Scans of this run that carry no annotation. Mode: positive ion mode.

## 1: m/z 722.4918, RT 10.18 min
mz,intensity
685.434,100
551.326,54
495.266,48
607.388,34
496.267,18
552.333,17
663.453,16
608.393,15
439.200,11
664.454,10
686.439,7
553.332,5
440.209,4
609.401,3
497.278,3

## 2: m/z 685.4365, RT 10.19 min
mz,intensity
685.435,100

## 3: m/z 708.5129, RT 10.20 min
mz,intensity
495.264,100
551.327,93
607.391,85
663.456,46
552.332,41
608.396,28
496.268,28
664.456,20
439.203,16
609.395,7
665.460,7
440.209,7
553.333,4
497.276,4
551.255,3

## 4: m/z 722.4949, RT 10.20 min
mz,intensity
685.436,100
495.265,56
551.328,50
607.390,35
552.332,20
608.395,16
496.268,16
663.453,15
439.203,9
686.437,8
664.453,6
553.338,5
609.396,4
440.204,3
497.272,3
665.462,2
703.439,2

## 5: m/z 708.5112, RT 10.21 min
mz,intensity
495.264,100
551.327,95
607.390,79
663.453,45
552.329,36
608.392,31
496.268,30
439.203,21
664.456,21
609.397,7
553.334,7
440.207,6
497.272,5
665.459,5
383.141,4

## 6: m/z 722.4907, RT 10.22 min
mz,intensity
685.435,100
495.264,30
551.327,28
607.390,23
608.393,10
663.455,9
552.331,9
496.268,9
686.439,6
439.202,6
664.460,5
553.334,3
609.402,2

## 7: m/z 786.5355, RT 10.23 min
mz,intensity
124.091,100
125.089,14
551.328,13
607.388,13
184.072,11
123.097,10
663.453,8
495.263,7
496.266,7
552.339,5
664.467,4
608.388,4
497.267,2
122.099,2
127.090,2

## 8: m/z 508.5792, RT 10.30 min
mz,intensity
508.579,100
256.302,5
272.293,3
356.385,3
284.324,2
340.394,2
506.557,1
285.335,1
310.342,1
153.003,1
144.147,1
150.070,1
388.750,1
129.068,1
155.042,1
221.118,1
300.325,1
111.005,1
257.310,1
200.240,1

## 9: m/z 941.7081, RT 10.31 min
mz,intensity
853.612,100
941.703,99
854.616,54
923.698,29
335.217,25
629.472,23
924.710,20
812.618,17
813.616,17
855.619,16
772.577,14
701.497,14
449.284,14
561.374,13
630.475,12
939.685,12
461.357,11
702.505,11
771.570,11
575.382,11
377.260,10
562.362,10
688.493,9
517.347,9
505.286,9
811.615,8
841.612,8
265.140,8

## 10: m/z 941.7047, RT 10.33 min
mz,intensity
853.613,100
941.701,77
854.623,51
335.216,46
629.474,30
924.688,23
701.489,21
811.601,21
812.611,21
813.609,17
517.361,17
923.691,17
688.483,15
461.356,13
630.491,13
757.558,13
377.265,13
855.622,13
505.276,12
852.608,12
685.461,12
557.377,11
851.605,11
825.631,11
921.673,10
447.339,10
741.525,10
765.527,10

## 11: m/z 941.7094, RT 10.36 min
mz,intensity
853.615,100
941.711,86
854.628,42
923.702,38
701.492,32
813.589,29
924.709,27
630.473,27
336.221,22
702.497,22
814.586,20
335.220,20
629.476,20
801.581,19
333.202,19
391.271,19
725.526,18
812.624,17
852.610,17
629.439,15
855.627,15
265.142,15
661.453,15
939.695,15
389.229,15
377.260,14
811.558,14
685.451,14

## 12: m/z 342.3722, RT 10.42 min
mz,intensity
254.284,100
340.396,72
272.295,59
255.289,28
282.317,27
240.269,25
342.367,23
273.298,15
256.299,14
310.354,10
142.162,8
257.300,8
212.244,7
268.302,7
226.251,6
229.102,5
283.325,5
198.221,5
189.204,4
237.091,4
123.118,4
213.241,4
100.116,4
282.278,4
245.072,4
296.344,4

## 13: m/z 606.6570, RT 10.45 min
mz,intensity
606.653,100
296.329,10
267.268,10
352.391,9
323.333,7
340.396,4
284.325,4
298.314,3
285.337,3
328.354,2
356.384,2
590.656,2
298.353,2
324.328,2
296.295,2
463.408,2
354.367,2
221.117,2
308.331,2
270.319,2
604.670,2
300.327,2
123.126,2
312.370,2
324.363,2
604.634,2
153.091,2
338.353,2

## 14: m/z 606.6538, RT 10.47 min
mz,intensity
606.656,100
296.335,12
604.670,9
352.393,8
282.310,6
323.334,5
267.266,5
298.310,5
284.331,4
604.628,4
356.392,4
590.670,4
326.374,3
326.346,3
325.330,3
591.657,3
104.112,3
312.338,3
297.335,2
370.364,2
604.377,2
298.344,2
352.356,2
488.486,2
561.287,2
198.229,2

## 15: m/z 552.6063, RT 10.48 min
mz,intensity
550.618,100
552.604,85
356.388,75
296.333,32
267.268,12
297.335,11
338.376,9
300.325,8
298.312,8
357.398,8
282.293,7
534.565,6
282.317,5
314.208,5
298.347,4
209.210,4
534.598,4
283.312,4
310.336,4
325.365,4
243.299,4
123.045,3
203.102,3
522.531,3
109.109,3
188.202,3
269.300,3
284.313,3

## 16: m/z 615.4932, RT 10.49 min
mz,intensity
615.495,100
337.271,24
313.269,10
284.261,8
574.482,6
341.403,6
263.118,6
612.433,5
340.293,5
135.085,5
359.247,5
594.600,5
183.100,5

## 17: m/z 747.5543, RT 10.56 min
mz,intensity
433.307,100
617.419,69
618.422,29
434.311,27
747.557,22
207.099,11
492.320,9
435.305,6
451.311,4
619.433,4
307.164,3
620.426,3
730.565,3
575.418,3
533.352,3
605.415,2
599.405,2
378.325,2
729.535,2
432.299,2
505.326,2

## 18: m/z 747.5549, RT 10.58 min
mz,intensity
433.307,100
617.420,70
618.423,37
434.309,32
747.553,17
435.319,7
207.102,5
599.413,5
329.171,5
729.539,4
492.316,4
730.549,4
619.433,3
389.243,3
505.329,3
573.346,3
617.342,3
337.234,3
319.224,3
449.304,2
509.310,2
600.413,2
195.100,2
378.330,2
601.414,2

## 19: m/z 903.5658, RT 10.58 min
mz,intensity
520.246,100
903.564,93
606.285,90
521.247,42
519.239,37
607.284,32
492.251,26
460.224,23
548.272,22
886.558,18
635.290,14
575.263,14
593.274,12
505.222,12
461.224,10
547.273,10
515.248,9
549.283,9
459.215,9
887.566,8
608.284,7
533.260,7
493.257,7
605.275,7
703.348,6
636.297,6
594.288,5
545.258,5

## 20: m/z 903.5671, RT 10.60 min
mz,intensity
520.245,100
606.285,76
903.565,57
521.247,35
519.240,33
607.286,29
492.252,25
460.225,22
886.563,17
593.277,15
548.279,14
635.282,14
887.555,10
575.263,10
461.235,10
493.256,9
608.290,9
505.223,7
594.279,7
522.258,6
547.270,6
885.554,6
533.254,6
549.281,6
506.228,5
636.297,5
515.247,5
576.272,5

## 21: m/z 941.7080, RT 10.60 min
mz,intensity
853.618,100
835.608,45
766.532,43
854.624,42
765.526,41
701.497,32
335.216,29
855.629,28
941.715,27
836.603,26
240.067,17
611.465,16
461.360,13
247.131,13
629.474,12
713.495,12
924.701,12
754.543,11
767.530,11
417.197,10
683.486,10
782.536,10
589.383,10
714.503,10
735.526,10
541.390,9
723.484,9
753.522,9

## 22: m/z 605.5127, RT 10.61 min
mz,intensity
605.512,100
370.376,13
323.335,10
338.334,10
267.265,10
296.334,9
298.316,9
354.373,9
352.394,9
326.367,8
602.517,7
284.328,7
297.339,7
328.346,7
603.401,7

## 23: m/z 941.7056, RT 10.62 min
mz,intensity
853.617,100
765.528,64
854.620,54
835.609,51
701.500,37
335.217,34
766.538,31
836.609,30
941.704,25
713.492,21
629.471,20
923.697,20
541.379,19
740.584,19
317.211,19
683.484,17
702.494,16
753.547,15
855.630,14
924.702,13
461.358,13
671.479,12
684.491,12
597.371,12
741.591,12
247.127,12
837.623,11
391.276,11

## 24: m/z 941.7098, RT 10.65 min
mz,intensity
853.621,100
701.495,53
854.613,51
335.222,41
835.603,41
765.527,40
766.529,35
629.476,34
713.497,32
317.211,32
724.516,30
611.465,29
702.501,27
836.610,27
923.691,26
723.513,26
941.711,25
684.481,24
541.383,24
742.533,24
353.155,23
377.268,22
449.287,21
672.490,20
741.519,20
461.362,20
669.473,20
740.600,19

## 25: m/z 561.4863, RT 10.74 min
mz,intensity
561.485,100
219.173,9
284.301,8
312.363,8
340.396,7
265.982,6
559.531,5
310.316,4

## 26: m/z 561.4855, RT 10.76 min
mz,intensity
561.478,100
256.293,10
284.293,9
312.356,9
340.389,7
203.147,6
284.333,5
163.119,5
391.201,5
392.353,5
559.517,5
310.338,4
559.390,4

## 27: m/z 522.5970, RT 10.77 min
mz,intensity
522.590,100
270.313,8
356.392,8
323.315,7
268.298,7
354.376,7
133.975,6
311.288,6
506.561,6
296.339,6
340.367,6
293.179,5
242.281,5
519.556,5
520.565,5
284.323,5
321.172,5
297.237,5
462.271,5

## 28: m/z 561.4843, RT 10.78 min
mz,intensity
561.484,100
284.330,17
312.363,15
284.294,9
340.396,8
559.530,8
256.299,7
559.415,6
559.357,6
233.113,4
163.115,3
558.545,3
558.516,3
432.862,3
242.288,3
251.038,3
282.276,3
308.288,3

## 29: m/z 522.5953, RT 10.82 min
mz,intensity
522.593,100
268.295,7
520.579,6
284.328,5
239.234,5
338.381,4
270.321,4
300.327,3
296.322,3
194.187,3
351.185,3
267.236,3
297.326,3
286.312,3
520.514,2

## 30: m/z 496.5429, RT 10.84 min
mz,intensity
300.325,100
494.562,54
301.328,20
282.313,12
496.540,7
284.331,6
283.322,6
296.330,3
170.195,3
338.375,3
256.306,3
270.324,3
212.237,3
268.283,2
284.291,2
396.400,2

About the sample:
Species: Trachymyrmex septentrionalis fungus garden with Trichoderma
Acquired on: impact
Study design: Extracts of Trachymyrmex septentrionalis fungus garden and ants (adults, and treated groups) colonized or treated with three Trichoderma strains, compared with PBS control. The design aims to profile metabolites produced by Trichoderma in fungus gardens.
Extract: dichloromethane-methanol 2:1
Treatment: Trichoderma sp. JKS1921
Material: fungus garden
Data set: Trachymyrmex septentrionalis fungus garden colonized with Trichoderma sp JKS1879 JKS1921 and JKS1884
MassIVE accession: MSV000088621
